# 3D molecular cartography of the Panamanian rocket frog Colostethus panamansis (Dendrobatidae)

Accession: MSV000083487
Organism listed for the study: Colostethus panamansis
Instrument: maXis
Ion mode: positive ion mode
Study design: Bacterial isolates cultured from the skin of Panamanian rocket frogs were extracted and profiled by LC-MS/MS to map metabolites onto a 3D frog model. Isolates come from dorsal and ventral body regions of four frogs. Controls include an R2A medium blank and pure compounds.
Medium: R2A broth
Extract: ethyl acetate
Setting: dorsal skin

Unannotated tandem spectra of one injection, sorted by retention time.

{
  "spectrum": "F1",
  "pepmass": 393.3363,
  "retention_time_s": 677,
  "peak_list": [[97.1091, 48], [112.0692, 45], [137.1501, 71], [139.0634, 40], [148.0523, 46], [149.0410, 40], [152.0833, 64], [163.1244, 39], [178.1610, 40], [184.0784, 54], [209.1672, 57], [225.0908, 75], [227.0585, 79], [244.2388, 46], [267.1672, 42], [292.1555, 46], [292.2177, 41], [303.2653, 42], [309.1797, 41], [333.2780, 41], [349.2675, 40], [391.2910, 100]]
}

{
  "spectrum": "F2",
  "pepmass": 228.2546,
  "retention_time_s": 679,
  "peak_list": [[102.1008, 4], [105.0808, 1], [109.1126, 2], [112.1301, 2], [114.1055, 1], [134.0650, 1], [144.1516, 1], [158.1674, 3], [168.0234, 1], [170.1692, 1], [171.1772, 2], [172.1860, 100], [173.1894, 16], [174.1851, 1], [184.1539, 1], [190.1953, 2], [194.1370, 1], [213.2143, 2], [228.2549, 70]]
}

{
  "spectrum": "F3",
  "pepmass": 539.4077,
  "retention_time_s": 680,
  "peak_list": [[124.0895, 5], [127.1040, 5], [137.0832, 7], [183.1217, 8], [201.0577, 28], [203.0733, 84], [204.0797, 5], [207.1684, 5], [277.2322, 5], [281.3231, 14], [282.3060, 100], [283.3074, 28], [299.3320, 10], [300.3357, 5], [301.3319, 5], [314.2377, 6], [321.2831, 5], [537.3483, 5], [537.3889, 5], [537.4359, 6], [537.4647, 8], [539.4052, 73]]
}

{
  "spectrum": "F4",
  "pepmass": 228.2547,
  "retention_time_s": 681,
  "peak_list": [[102.1020, 8], [116.1169, 3], [154.1741, 1], [158.1654, 2], [172.1075, 1], [172.1856, 100], [173.1897, 12], [179.1461, 1], [228.2545, 39]]
}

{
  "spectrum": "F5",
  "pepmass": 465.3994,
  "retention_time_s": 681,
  "peak_list": [[122.0747, 5], [137.0800, 4], [172.1107, 5], [194.0644, 5], [194.1009, 4], [201.1344, 4], [207.1099, 4], [212.0558, 5], [225.0589, 7], [227.0451, 13], [246.1252, 5], [279.1752, 6], [305.2880, 5], [338.2487, 4], [359.3021, 10], [394.3191, 5], [420.2253, 5], [445.3500, 7], [445.3770, 5], [463.3040, 11], [463.3845, 100], [465.3987, 70]]
}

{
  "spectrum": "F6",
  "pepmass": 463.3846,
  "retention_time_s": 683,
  "peak_list": [[100.0860, 3], [142.0728, 2], [153.1024, 3], [182.0663, 9], [184.1989, 2], [185.0943, 3], [194.0764, 2], [195.1583, 3], [211.0490, 7], [216.1607, 2], [222.1582, 2], [223.0879, 2], [224.2194, 4], [227.0494, 4], [280.1712, 2], [394.3107, 19], [395.3086, 2], [417.3652, 3], [445.3705, 5], [446.3752, 3], [461.3586, 7], [463.3836, 100]]
}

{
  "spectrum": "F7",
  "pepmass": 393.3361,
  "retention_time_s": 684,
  "peak_list": [[123.0905, 5], [140.0843, 14], [149.0417, 4], [152.0857, 11], [166.0635, 11], [178.1008, 8], [179.1080, 4], [184.0763, 20], [194.0974, 6], [206.1366, 6], [218.1391, 5], [252.2567, 13], [274.2378, 4], [294.2668, 19], [320.2867, 5], [330.2739, 7], [348.2885, 17], [349.3019, 5], [374.3149, 4], [375.3446, 10], [391.3339, 56], [393.3366, 100]]
}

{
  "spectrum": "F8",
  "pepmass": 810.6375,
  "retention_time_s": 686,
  "peak_list": [[121.0752, 9], [133.0985, 60], [147.0941, 30], [165.1087, 20], [175.1109, 9], [177.1287, 19], [221.1580, 8], [247.2279, 74], [248.2325, 15], [273.2485, 16], [291.2590, 100], [292.2699, 20], [299.2072, 8], [317.2782, 12], [335.2866, 19], [392.3145, 25], [398.2385, 8], [414.2988, 11], [437.2346, 22], [443.2870, 23], [793.6210, 14], [810.6325, 65]]
}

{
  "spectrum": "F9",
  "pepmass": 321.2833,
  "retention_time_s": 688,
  "peak_list": [[122.1092, 3], [124.0882, 5], [138.0694, 4], [140.0830, 3], [150.1049, 4], [152.0846, 63], [153.0878, 4], [166.1045, 7], [178.1031, 47], [208.1520, 2], [224.2215, 39], [225.2267, 6], [261.2058, 3], [264.2561, 22], [265.2618, 4], [276.2570, 4], [293.2869, 3], [303.2757, 3], [304.2531, 18], [305.2581, 7], [319.2572, 3], [321.2844, 100]]
}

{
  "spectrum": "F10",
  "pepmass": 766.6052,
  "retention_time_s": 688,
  "peak_list": [[121.0737, 11], [133.0982, 62], [147.0958, 19], [165.1048, 12], [177.1295, 36], [209.1369, 13], [221.1616, 10], [247.2274, 80], [248.2337, 11], [273.2509, 14], [291.2614, 100], [292.2631, 21], [335.2859, 10], [374.3028, 25], [392.3146, 46], [393.3227, 19], [394.3102, 9], [394.3659, 19], [414.3035, 11], [749.5760, 28], [750.5717, 10], [766.6013, 48]]
}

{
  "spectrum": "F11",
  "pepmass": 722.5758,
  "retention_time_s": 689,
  "peak_list": [[121.0764, 11], [131.0827, 9], [133.0969, 50], [147.0936, 11], [165.1064, 18], [175.1168, 11], [177.1300, 27], [209.1393, 11], [221.1600, 9], [247.2295, 68], [248.2322, 9], [273.2483, 16], [289.2853, 10], [291.2599, 100], [292.2607, 24], [335.2924, 19], [392.3131, 9], [393.3370, 9], [414.3013, 10], [705.5463, 33], [706.5458, 12], [722.5794, 36]]
}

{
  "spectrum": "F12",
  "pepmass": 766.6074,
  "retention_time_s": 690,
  "peak_list": [[133.0991, 64], [147.0937, 25], [165.1062, 21], [175.1138, 17], [177.1314, 60], [209.1382, 35], [219.1435, 17], [221.1609, 27], [247.2306, 57], [248.2303, 17], [255.1823, 15], [273.2465, 29], [291.2592, 100], [292.2580, 18], [391.3177, 15], [392.3156, 53], [393.3282, 44], [394.3636, 21], [443.2870, 19], [749.5756, 31], [750.5859, 20], [766.6024, 55]]
}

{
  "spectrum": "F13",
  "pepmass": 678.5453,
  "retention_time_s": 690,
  "peak_list": [[121.0784, 17], [133.0980, 38], [147.0967, 15], [149.1090, 10], [163.1287, 10], [165.1065, 19], [177.1293, 24], [193.1409, 7], [209.1357, 10], [247.2293, 83], [248.2352, 11], [273.2469, 8], [283.2019, 7], [291.2600, 100], [292.2650, 11], [321.2895, 10], [335.2905, 17], [364.2745, 8], [381.3398, 9], [661.5129, 21], [662.5126, 8], [678.5457, 22]]
}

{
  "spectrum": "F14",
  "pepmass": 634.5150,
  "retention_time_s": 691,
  "peak_list": [[121.0763, 10], [133.0992, 43], [135.0949, 7], [147.0928, 12], [149.1115, 6], [165.1068, 13], [177.1287, 25], [191.1248, 9], [209.1385, 8], [221.1674, 7], [247.2308, 93], [248.2375, 9], [273.2457, 13], [291.2570, 97], [292.2620, 15], [334.2286, 7], [335.2882, 12], [391.3261, 7], [403.2642, 6], [617.4802, 20], [618.4967, 6], [634.5236, 100]]
}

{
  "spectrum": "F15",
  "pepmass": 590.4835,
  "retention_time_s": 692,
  "peak_list": [[121.0755, 32], [133.0981, 40], [147.0965, 14], [165.1058, 28], [177.1301, 17], [191.1259, 14], [209.1414, 13], [247.2295, 89], [248.2321, 28], [291.2600, 100], [292.2631, 17], [305.2732, 11], [310.3424, 22], [319.2539, 15], [333.3130, 12], [335.2916, 13], [351.3226, 22], [447.3074, 11], [573.4615, 26], [574.4680, 13], [587.6105, 51], [588.6064, 34]]
}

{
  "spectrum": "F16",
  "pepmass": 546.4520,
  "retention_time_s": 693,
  "peak_list": [[121.0770, 37], [133.0975, 25], [147.0963, 29], [163.1272, 10], [165.1060, 22], [177.1266, 19], [209.1374, 24], [225.1803, 9], [247.2298, 100], [248.2345, 29], [249.2360, 8], [253.1598, 7], [271.1767, 8], [291.2592, 99], [292.2630, 17], [305.2799, 16], [332.3579, 11], [403.2742, 21], [404.2768, 8], [529.4192, 11], [530.4263, 9], [543.3752, 9]]
}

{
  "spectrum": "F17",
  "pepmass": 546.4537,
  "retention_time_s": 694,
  "peak_list": [[121.0753, 33], [133.0986, 57], [135.1304, 11], [147.0929, 19], [149.1127, 17], [165.1065, 62], [177.1274, 25], [177.1837, 12], [209.1334, 12], [225.1831, 13], [235.1893, 10], [247.2290, 98], [248.2338, 24], [289.2038, 14], [291.2614, 100], [292.2643, 15], [305.2799, 10], [403.2732, 28], [529.4201, 17], [543.6231, 11], [544.6109, 10], [546.4531, 25]]
}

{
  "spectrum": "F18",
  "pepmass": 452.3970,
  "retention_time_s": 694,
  "peak_list": [[109.1126, 1], [119.1011, 1], [137.0900, 1], [149.0361, 1], [194.1116, 1], [195.1560, 2], [241.2423, 1], [250.1985, 1], [259.2112, 1], [284.3146, 1], [285.2151, 1], [299.3087, 1], [304.2902, 1], [311.2863, 1], [364.2974, 1], [382.3115, 51], [383.3152, 10], [398.3058, 1], [450.2892, 1], [450.3746, 1], [450.4487, 1], [452.3968, 100]]
}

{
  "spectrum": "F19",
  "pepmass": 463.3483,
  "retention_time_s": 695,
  "peak_list": [[111.0540, 1], [127.0488, 1], [171.0785, 2], [182.0682, 10], [183.0699, 1], [188.0824, 1], [193.0351, 1], [194.0669, 6], [209.1458, 1], [211.0473, 1], [225.0612, 2], [227.0426, 2], [250.1365, 2], [299.0905, 2], [320.2774, 1], [337.1995, 2], [377.2278, 2], [394.2325, 2], [406.2359, 3], [408.3326, 1], [430.3318, 1], [463.3486, 100]]
}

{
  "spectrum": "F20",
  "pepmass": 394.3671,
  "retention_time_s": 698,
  "peak_list": [[95.0960, 2], [98.0493, 2], [107.0983, 3], [123.0917, 4], [125.1172, 2], [127.0873, 2], [151.1618, 2], [163.1385, 2], [165.1408, 3], [182.1272, 2], [190.1832, 2], [267.2064, 2], [277.2765, 3], [279.2470, 2], [291.2043, 2], [295.2690, 9], [336.2646, 6], [350.2472, 2], [375.2827, 2], [392.3183, 4], [392.3488, 5], [394.3682, 100]]
}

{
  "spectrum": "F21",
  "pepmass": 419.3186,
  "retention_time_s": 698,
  "peak_list": [[110.0477, 3], [134.0998, 3], [140.0616, 3], [149.0395, 10], [153.0556, 30], [199.1120, 3], [216.1778, 3], [233.1289, 2], [260.2303, 2], [291.1945, 2], [293.1609, 3], [319.2647, 3], [336.2583, 7], [346.2377, 3], [362.3356, 3], [381.3203, 13], [382.2753, 3], [382.3241, 5], [401.3383, 5], [417.3262, 14], [417.3826, 3], [419.3169, 100]]
}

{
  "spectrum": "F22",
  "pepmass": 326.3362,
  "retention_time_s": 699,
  "peak_list": [[100.0874, 82], [107.0978, 49], [110.1461, 39], [123.1251, 79], [133.1140, 56], [144.0966, 43], [147.1245, 39], [153.1060, 40], [187.1317, 67], [195.1307, 44], [203.1553, 50], [206.1418, 46], [211.0990, 45], [224.1403, 44], [235.2315, 44], [244.1120, 45], [252.1510, 49], [269.2053, 38], [282.1948, 46], [283.2366, 100], [297.2153, 39], [326.3331, 56]]
}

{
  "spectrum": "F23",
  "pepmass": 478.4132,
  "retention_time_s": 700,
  "peak_list": [[167.0700, 2], [223.0855, 12], [224.0853, 2], [225.0627, 15], [226.0664, 2], [227.0434, 1], [281.0797, 4], [283.0580, 2], [285.0378, 3], [294.2047, 1], [297.1107, 2], [299.0903, 23], [300.0902, 3], [310.2077, 2], [316.2562, 14], [317.2619, 3], [318.2647, 1], [355.1079, 4], [408.3281, 32], [409.3356, 10], [434.2435, 1], [478.4146, 100]]
}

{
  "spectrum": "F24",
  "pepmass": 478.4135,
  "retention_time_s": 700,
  "peak_list": [[208.0521, 1], [223.0855, 11], [225.0639, 11], [226.0668, 2], [227.0475, 2], [281.0755, 3], [285.0356, 2], [288.2613, 2], [294.1958, 3], [299.0919, 17], [300.0934, 3], [316.2554, 11], [317.2584, 3], [319.2722, 1], [355.1056, 2], [390.3086, 2], [408.3298, 30], [409.3336, 8], [415.2577, 1], [432.2498, 2], [435.2448, 1], [478.4144, 100]]
}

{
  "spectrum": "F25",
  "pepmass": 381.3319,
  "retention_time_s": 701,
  "peak_list": [[109.1148, 8], [112.0850, 11], [121.1125, 7], [128.0814, 5], [131.0966, 7], [174.0701, 7], [179.1947, 5], [180.1206, 6], [196.1146, 6], [198.2375, 11], [199.2393, 10], [234.1357, 16], [236.1523, 5], [278.2814, 5], [279.1990, 8], [280.1703, 8], [291.1971, 29], [292.2249, 6], [336.2637, 47], [379.2530, 5], [379.3206, 6], [381.3298, 100]]
}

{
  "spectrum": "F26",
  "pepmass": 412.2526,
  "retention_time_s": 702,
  "peak_list": [[135.1487, 9], [137.0733, 11], [140.1193, 9], [152.0499, 11], [156.1020, 9], [163.1244, 9], [188.0537, 43], [246.1346, 12], [264.2145, 12], [265.2029, 25], [276.2530, 9], [303.2146, 15], [308.0992, 9], [321.2196, 37], [330.2358, 100], [331.2275, 9], [348.2498, 53], [373.3243, 14], [378.2995, 68], [379.2192, 9], [379.3024, 18], [394.2354, 74]]
}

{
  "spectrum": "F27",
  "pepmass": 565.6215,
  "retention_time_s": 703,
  "peak_list": [[152.0864, 2], [182.0613, 2], [239.1584, 2], [281.3220, 20], [282.3074, 95], [283.3104, 16], [284.3136, 2], [299.3331, 21], [300.3384, 3], [305.2592, 2], [309.3546, 12], [310.3401, 100], [311.3450, 23], [312.3534, 3], [314.2520, 2], [327.3687, 18], [328.3717, 7], [562.3972, 2], [563.4141, 2], [563.4616, 2], [563.5165, 2], [565.6213, 5]]
}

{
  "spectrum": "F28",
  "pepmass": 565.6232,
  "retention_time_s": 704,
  "peak_list": [[101.0798, 1], [153.1427, 2], [183.1156, 2], [263.1924, 1], [268.2942, 3], [281.3229, 16], [282.3071, 93], [283.3116, 23], [284.3091, 3], [296.2500, 2], [299.3346, 27], [300.3372, 4], [309.3554, 17], [310.3406, 100], [311.3450, 25], [312.3452, 2], [327.3681, 26], [328.3725, 5], [547.5352, 2], [562.4539, 4], [563.3849, 1], [563.4382, 3]]
}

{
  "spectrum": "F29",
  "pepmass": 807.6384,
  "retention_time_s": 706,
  "peak_list": [[243.2198, 1], [335.3254, 1], [340.2174, 1], [390.3341, 1], [395.3499, 1], [400.2900, 1], [405.2837, 1], [421.3751, 1], [434.2299, 1], [437.2325, 1], [438.2339, 1], [515.3284, 1], [553.5537, 1], [569.5560, 1], [571.5663, 4], [572.5700, 3], [587.5596, 1], [588.5666, 3], [589.5714, 2], [590.5897, 1], [645.5709, 1], [807.6379, 100]]
}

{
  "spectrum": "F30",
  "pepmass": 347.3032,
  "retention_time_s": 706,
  "peak_list": [[98.0670, 4], [150.1428, 5], [152.0840, 11], [152.1542, 5], [153.0891, 6], [166.1018, 7], [178.1006, 5], [180.1129, 7], [194.1749, 6], [205.1389, 5], [206.1458, 4], [208.1533, 5], [222.2443, 8], [234.1781, 5], [246.2100, 7], [250.2406, 42], [251.2424, 11], [263.2416, 5], [273.2281, 6], [291.2349, 16], [301.3111, 5], [347.3031, 100]]
}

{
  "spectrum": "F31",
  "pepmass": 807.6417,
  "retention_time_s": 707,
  "peak_list": [[147.1027, 1], [314.2148, 1], [318.2258, 1], [340.2213, 1], [342.2345, 1], [363.3658, 1], [421.3631, 1], [437.2469, 1], [512.3655, 1], [513.3565, 1], [552.5336, 1], [553.5410, 1], [554.5728, 1], [555.5756, 2], [556.5834, 1], [571.5681, 5], [572.5662, 4], [573.5767, 2], [588.5649, 4], [590.5912, 1], [805.6423, 1], [807.6424, 100]]
}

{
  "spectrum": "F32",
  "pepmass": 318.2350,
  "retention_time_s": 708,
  "peak_list": [[95.0963, 7], [119.0962, 7], [120.0945, 7], [139.0732, 6], [146.1061, 7], [149.1323, 6], [149.1431, 7], [152.0889, 8], [161.1485, 6], [176.0983, 8], [177.1259, 7], [187.1584, 10], [194.0744, 7], [196.1098, 6], [206.1365, 6], [221.1748, 8], [259.1468, 6], [284.2303, 7], [285.2662, 7], [301.2430, 6], [303.2901, 7], [318.2345, 100]]
}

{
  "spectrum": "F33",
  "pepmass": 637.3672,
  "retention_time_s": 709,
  "peak_list": [[147.1314, 6], [239.0698, 8], [296.2534, 4], [318.2315, 3], [337.0587, 39], [338.0630, 3], [340.2209, 19], [341.2255, 5], [342.2353, 2], [351.2013, 2], [393.1254, 41], [394.1310, 6], [469.1670, 11], [470.1664, 2], [525.2321, 38], [526.2357, 13], [527.2346, 2], [581.3016, 100], [582.3038, 29], [583.3057, 8], [635.5621, 2], [637.3665, 29]]
}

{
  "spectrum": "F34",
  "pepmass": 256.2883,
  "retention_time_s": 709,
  "peak_list": [[98.0693, 4], [102.1066, 8], [144.0956, 3], [149.1554, 4], [154.1037, 4], [158.1104, 4], [158.1721, 9], [159.1249, 2], [173.1421, 3], [173.1888, 3], [174.1146, 3], [186.2031, 83], [187.2047, 10], [197.0748, 3], [200.1196, 4], [210.0959, 3], [210.1407, 5], [211.1382, 4], [212.1518, 4], [214.1494, 3], [240.1372, 2], [256.2898, 100]]
}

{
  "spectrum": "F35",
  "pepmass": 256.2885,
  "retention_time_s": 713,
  "peak_list": [[102.1010, 4], [116.1166, 2], [182.1340, 1], [200.2205, 100], [201.2243, 10], [202.2259, 2], [212.1463, 1], [256.2872, 48]]
}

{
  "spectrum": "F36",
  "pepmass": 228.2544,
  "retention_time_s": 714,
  "peak_list": [[96.0919, 4], [99.0500, 5], [102.0981, 9], [107.0930, 4], [109.1097, 4], [116.1150, 10], [130.1373, 3], [142.1002, 4], [144.0949, 3], [145.0595, 3], [145.1572, 3], [155.9980, 6], [158.1095, 4], [158.1686, 4], [172.1336, 4], [172.1801, 4], [182.1323, 3], [190.9405, 3], [228.2521, 100]]
}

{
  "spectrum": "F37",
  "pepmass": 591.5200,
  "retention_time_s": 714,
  "peak_list": [[182.0679, 1], [235.1774, 1], [266.1267, 1], [280.1859, 2], [296.2508, 2], [305.2733, 1], [309.3672, 1], [310.3395, 13], [311.2834, 3], [324.1913, 1], [327.3734, 4], [393.2464, 2], [395.3428, 3], [530.3985, 1], [531.5384, 1], [573.5103, 2], [578.4572, 1], [588.5143, 1], [588.6106, 10], [589.5023, 30], [589.6075, 2], [591.5179, 100]]
}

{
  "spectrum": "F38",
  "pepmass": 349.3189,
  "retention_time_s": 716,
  "peak_list": [[140.0834, 3], [150.1045, 2], [152.0857, 32], [153.0875, 3], [166.1009, 3], [178.1033, 22], [179.1077, 3], [194.2070, 2], [196.1892, 6], [234.2443, 2], [236.2218, 2], [248.2243, 2], [252.2563, 24], [253.2598, 3], [276.2227, 10], [277.2308, 3], [292.2911, 5], [293.2516, 9], [303.3098, 9], [304.3063, 2], [321.3203, 2], [349.3190, 100]]
}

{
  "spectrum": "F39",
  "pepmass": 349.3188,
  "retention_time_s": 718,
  "peak_list": [[109.0384, 2], [138.0685, 2], [140.0822, 3], [152.0847, 31], [153.0878, 3], [166.1035, 4], [178.1023, 20], [179.1063, 3], [196.1869, 6], [234.2423, 3], [248.2246, 2], [252.2577, 25], [253.2598, 5], [276.2238, 10], [292.2934, 7], [293.2513, 10], [293.2950, 2], [303.3078, 8], [304.3041, 2], [321.3218, 2], [331.3134, 2], [349.3194, 100]]
}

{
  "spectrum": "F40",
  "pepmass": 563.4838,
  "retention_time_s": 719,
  "peak_list": [[123.1259, 1], [281.3256, 11], [282.3065, 69], [283.3095, 12], [299.3353, 11], [309.3583, 9], [310.3404, 69], [311.3463, 9], [327.3683, 9], [328.3754, 2], [347.3069, 2], [376.3548, 2], [383.3460, 1], [499.4603, 2], [501.4757, 11], [502.4769, 5], [503.4783, 3], [545.5028, 1], [560.5785, 2], [561.4658, 14], [561.5661, 2], [563.4850, 100]]
}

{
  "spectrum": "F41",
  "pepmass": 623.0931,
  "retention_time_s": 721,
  "peak_list": [[269.9609, 6], [289.9704, 5], [290.9548, 4], [291.9662, 4], [331.9891, 13], [351.9947, 8], [374.0026, 4], [394.0092, 15], [396.0028, 6], [414.0196, 12], [416.0114, 10], [456.0308, 17], [458.0256, 6], [476.0403, 18], [478.0363, 32], [540.0592, 75], [541.0615, 10], [558.0706, 22], [619.4967, 8], [620.5082, 9], [621.4988, 6], [623.0933, 100]]
}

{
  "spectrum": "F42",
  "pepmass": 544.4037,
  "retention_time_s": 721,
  "peak_list": [[95.0957, 1], [136.0928, 2], [163.1654, 2], [207.1710, 1], [219.1670, 3], [233.1913, 2], [235.1474, 5], [263.1430, 25], [264.1475, 7], [265.1544, 1], [267.1613, 1], [281.1944, 2], [350.2568, 23], [351.2567, 5], [361.2372, 1], [372.2419, 100], [373.2432, 23], [374.2455, 2], [411.3050, 2], [429.4265, 4], [430.4324, 1], [544.4039, 38]]
}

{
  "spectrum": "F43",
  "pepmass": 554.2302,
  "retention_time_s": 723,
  "peak_list": [[207.0519, 11], [223.0850, 94], [224.0863, 23], [225.0652, 86], [226.0647, 19], [227.0626, 12], [267.0239, 20], [269.0037, 10], [281.0789, 14], [285.0371, 67], [286.0347, 12], [287.0365, 7], [299.0908, 100], [300.0940, 25], [301.0912, 13], [303.0504, 20], [355.1039, 97], [356.1064, 33], [357.1031, 23], [359.0631, 10], [371.1354, 14], [373.1211, 10]]
}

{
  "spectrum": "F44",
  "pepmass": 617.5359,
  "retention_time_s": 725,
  "peak_list": [[103.1327, 1], [133.1003, 2], [177.1234, 1], [250.1402, 1], [307.3423, 3], [325.1946, 1], [349.3178, 1], [352.0069, 1], [393.3477, 1], [394.0052, 1], [414.0251, 1], [416.0195, 1], [476.0378, 2], [478.0351, 2], [525.5204, 1], [540.0613, 2], [558.0725, 1], [559.1832, 1], [615.5212, 3], [615.6367, 4], [617.5347, 100]]
}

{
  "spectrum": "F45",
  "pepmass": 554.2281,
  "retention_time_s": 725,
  "peak_list": [[223.0838, 96], [224.0878, 15], [225.0658, 50], [226.0674, 22], [227.0491, 8], [267.0306, 10], [270.3023, 13], [282.3064, 17], [285.0374, 52], [286.0423, 15], [287.0314, 13], [296.3243, 8], [299.0902, 66], [300.0884, 26], [301.0912, 9], [355.1061, 100], [356.1093, 19], [357.1086, 16], [359.0652, 15], [373.1267, 9], [428.2803, 9], [551.6788, 10]]
}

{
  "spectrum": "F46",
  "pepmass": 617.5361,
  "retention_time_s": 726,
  "peak_list": [[109.1115, 1], [121.1111, 1], [161.1453, 1], [181.1716, 1], [225.2096, 1], [307.3396, 4], [349.3191, 1], [394.0040, 1], [414.0193, 1], [416.0100, 1], [458.0250, 1], [478.0461, 1], [525.5191, 3], [526.5167, 3], [540.0586, 2], [543.5308, 3], [544.5325, 2], [545.5262, 1], [558.0709, 1], [615.5121, 2], [615.6356, 2], [617.5353, 100]]
}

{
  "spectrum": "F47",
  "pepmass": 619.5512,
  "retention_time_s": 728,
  "peak_list": [[249.0005, 2], [267.9699, 2], [289.9716, 3], [307.3435, 2], [311.9752, 2], [331.9844, 3], [333.9800, 2], [373.9978, 3], [394.0102, 6], [414.0124, 6], [416.0109, 4], [417.0114, 2], [456.0312, 5], [458.0313, 3], [476.0441, 8], [478.0341, 10], [540.0601, 24], [541.0651, 3], [558.0707, 12], [617.4576, 3], [617.5387, 45], [619.5546, 100]]
}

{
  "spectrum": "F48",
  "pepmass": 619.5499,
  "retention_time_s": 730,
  "peak_list": [[269.9604, 5], [287.9649, 6], [289.9702, 6], [331.9869, 10], [333.9830, 5], [351.9940, 13], [352.9723, 4], [353.9909, 8], [392.0173, 5], [394.0083, 24], [396.0005, 5], [414.0126, 13], [416.0142, 7], [456.0261, 19], [458.0294, 5], [476.0405, 20], [478.0363, 44], [540.0596, 91], [541.0554, 7], [558.0667, 26], [617.5411, 25], [619.5507, 100]]
}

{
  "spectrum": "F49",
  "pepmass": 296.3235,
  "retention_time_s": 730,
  "peak_list": [[95.0937, 17], [97.1089, 10], [109.1130, 6], [116.0790, 7], [123.0948, 6], [125.0701, 6], [136.1027, 6], [142.1336, 12], [156.1566, 16], [170.1686, 14], [184.1873, 22], [191.1987, 7], [194.1529, 9], [198.2000, 16], [209.2079, 6], [212.2323, 7], [222.1939, 6], [226.2387, 9], [237.1321, 12], [249.1763, 12], [284.0563, 6], [296.3241, 100]]
}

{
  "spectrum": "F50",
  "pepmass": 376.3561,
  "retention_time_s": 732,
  "peak_list": [[111.0591, 4], [112.0848, 4], [117.0817, 4], [131.0235, 4], [140.0890, 4], [152.0908, 5], [163.1677, 4], [177.1431, 4], [178.1028, 4], [204.1211, 4], [213.1876, 4], [250.2932, 4], [276.2600, 4], [278.2731, 11], [302.2330, 4], [314.3151, 4], [320.2726, 4], [337.2207, 4], [345.3242, 8], [357.3289, 5], [374.3352, 9], [376.3530, 100]]
}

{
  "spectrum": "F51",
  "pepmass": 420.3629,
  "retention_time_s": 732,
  "peak_list": [[221.2239, 3], [249.2206, 11], [254.1793, 5], [277.2920, 5], [305.2900, 43], [306.2935, 7], [321.1815, 3], [322.2443, 4], [323.3003, 100], [324.3079, 20], [325.3094, 5], [333.1597, 4], [336.2617, 4], [337.2674, 3], [381.3253, 10], [382.3322, 3], [384.2585, 3], [400.3215, 14], [401.3199, 4], [418.3297, 6], [418.3731, 4], [420.3605, 8]]
}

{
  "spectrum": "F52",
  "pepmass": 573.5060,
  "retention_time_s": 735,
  "peak_list": [[181.0986, 3], [285.0751, 4], [299.2247, 10], [301.1949, 3], [320.2522, 3], [321.2524, 3], [362.2545, 4], [372.2422, 8], [372.3029, 2], [373.2460, 6], [459.3462, 3], [515.4725, 5], [538.2753, 3], [538.4890, 5], [539.4949, 2], [555.5033, 26], [556.5103, 8], [570.4325, 4], [571.4320, 8], [571.4849, 8], [571.5529, 3], [573.5049, 100]]
}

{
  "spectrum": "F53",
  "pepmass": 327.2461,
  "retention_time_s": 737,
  "peak_list": [[110.1072, 8], [116.0795, 17], [118.0774, 7], [123.1302, 8], [136.0602, 9], [136.1325, 8], [152.0724, 8], [153.1000, 8], [155.0648, 12], [163.1665, 7], [179.1645, 7], [197.0650, 9], [203.1195, 9], [236.1492, 8], [267.0828, 23], [268.0897, 15], [277.2866, 17], [281.1822, 10], [284.1762, 13], [308.3142, 12], [325.2888, 7], [327.2493, 100]]
}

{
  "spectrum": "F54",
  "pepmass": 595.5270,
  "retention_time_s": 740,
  "peak_list": [[116.0820, 61], [117.0846, 4], [183.1905, 6], [237.1394, 2], [252.2571, 6], [280.2512, 3], [295.1452, 3], [296.1266, 2], [297.1573, 4], [298.2681, 100], [299.2737, 21], [300.2609, 2], [309.3620, 3], [310.3435, 19], [311.3489, 5], [320.2594, 6], [327.3672, 3], [342.2280, 2], [577.5007, 2], [593.4066, 2], [593.4659, 5], [593.5474, 3]]
}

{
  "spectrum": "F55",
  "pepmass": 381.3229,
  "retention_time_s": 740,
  "peak_list": [[100.0841, 10], [111.0876, 6], [112.0874, 6], [152.0830, 6], [176.1531, 6], [178.1065, 6], [180.1175, 13], [192.1195, 7], [198.2429, 6], [206.1369, 8], [225.1766, 8], [234.1315, 18], [235.1644, 6], [236.1544, 6], [261.1353, 9], [279.2007, 14], [291.1994, 62], [292.2069, 10], [336.2615, 42], [337.2658, 16], [379.2129, 8], [381.3234, 100]]
}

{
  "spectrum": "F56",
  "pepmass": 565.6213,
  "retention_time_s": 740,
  "peak_list": [[101.0679, 3], [267.1841, 4], [269.1105, 6], [281.3232, 18], [282.3070, 94], [283.3129, 13], [298.2643, 3], [299.3373, 23], [300.3410, 5], [309.3589, 11], [310.3411, 100], [311.3438, 23], [327.3717, 14], [328.3724, 6], [342.2400, 4], [362.2972, 3], [462.4202, 3], [477.2580, 3], [545.4608, 4], [562.4626, 9], [563.4954, 6], [565.6196, 7]]
}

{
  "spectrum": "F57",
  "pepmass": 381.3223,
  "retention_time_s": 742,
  "peak_list": [[100.0831, 8], [107.0969, 6], [117.0873, 7], [180.1194, 14], [207.1442, 7], [208.1055, 6], [225.1828, 10], [234.1339, 29], [234.1608, 9], [236.1504, 7], [263.1691, 6], [264.1758, 6], [264.1977, 6], [271.2214, 8], [291.1987, 41], [292.2023, 8], [293.2037, 8], [336.2587, 41], [337.2686, 16], [379.2072, 8], [379.3214, 10], [381.3234, 100]]
}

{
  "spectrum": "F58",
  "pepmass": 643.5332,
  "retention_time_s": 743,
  "peak_list": [[95.0951, 2], [116.0833, 6], [149.1482, 2], [243.2207, 2], [293.1557, 2], [319.2543, 2], [320.2502, 67], [321.2507, 12], [324.2823, 13], [342.2372, 3], [343.2435, 2], [346.2692, 100], [347.2719, 20], [348.2814, 8], [349.2839, 2], [376.3549, 9], [390.3482, 2], [552.5400, 2], [569.5515, 3], [570.5558, 4], [587.5567, 10], [588.5605, 5]]
}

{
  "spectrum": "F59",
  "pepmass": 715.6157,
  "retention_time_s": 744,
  "peak_list": [[116.0829, 8], [119.1030, 3], [324.2872, 12], [325.2851, 5], [342.2336, 8], [346.2699, 4], [368.2548, 21], [369.2567, 5], [370.2787, 3], [389.3524, 79], [390.3548, 31], [391.3127, 3], [391.3601, 7], [392.3266, 5], [393.3257, 4], [393.3594, 3], [395.3419, 3], [624.5981, 3], [641.6234, 5], [713.5128, 8], [713.5944, 7], [715.6187, 100]]
}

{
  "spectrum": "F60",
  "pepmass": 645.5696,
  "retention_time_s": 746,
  "peak_list": [[116.0812, 38], [139.1210, 1], [191.1974, 2], [278.2717, 3], [293.1658, 3], [294.3418, 2], [320.2524, 17], [321.2570, 2], [324.2845, 72], [325.2897, 11], [346.2310, 2], [346.2688, 29], [347.2703, 5], [348.2799, 2], [349.3099, 1], [368.2539, 2], [376.3552, 7], [377.3562, 2], [390.3471, 1], [394.3654, 2], [587.6003, 1], [645.5697, 100]]
}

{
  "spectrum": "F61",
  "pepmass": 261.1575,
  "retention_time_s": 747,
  "peak_list": [[132.0666, 5], [163.1004, 9], [167.0853, 6], [192.1271, 8], [199.1300, 5], [215.1476, 5], [217.0543, 6], [244.1858, 6], [244.2086, 8], [261.1568, 100]]
}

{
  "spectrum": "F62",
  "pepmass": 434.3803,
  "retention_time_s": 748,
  "peak_list": [[137.0838, 4], [179.1331, 2], [221.1868, 2], [221.2267, 3], [249.2169, 5], [250.2275, 2], [291.3085, 6], [291.3497, 2], [301.3033, 1], [319.3060, 57], [320.3080, 7], [337.3182, 100], [338.3205, 20], [339.3227, 4], [368.2512, 8], [375.2509, 1], [397.3066, 3], [398.3108, 2], [399.3060, 1], [417.3949, 2], [432.2968, 2], [432.3997, 2]]
}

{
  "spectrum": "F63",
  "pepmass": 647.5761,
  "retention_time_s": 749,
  "peak_list": [[109.1108, 5], [116.0817, 64], [117.0824, 4], [191.1988, 7], [192.2018, 7], [278.2747, 6], [293.1704, 8], [321.2496, 5], [324.2859, 100], [325.2891, 18], [326.2951, 5], [337.1350, 4], [346.2702, 12], [347.2706, 6], [368.2510, 13], [376.3554, 17], [377.3533, 7], [394.3649, 6], [587.4676, 5], [587.5969, 8], [644.5580, 10], [645.5694, 61]]
}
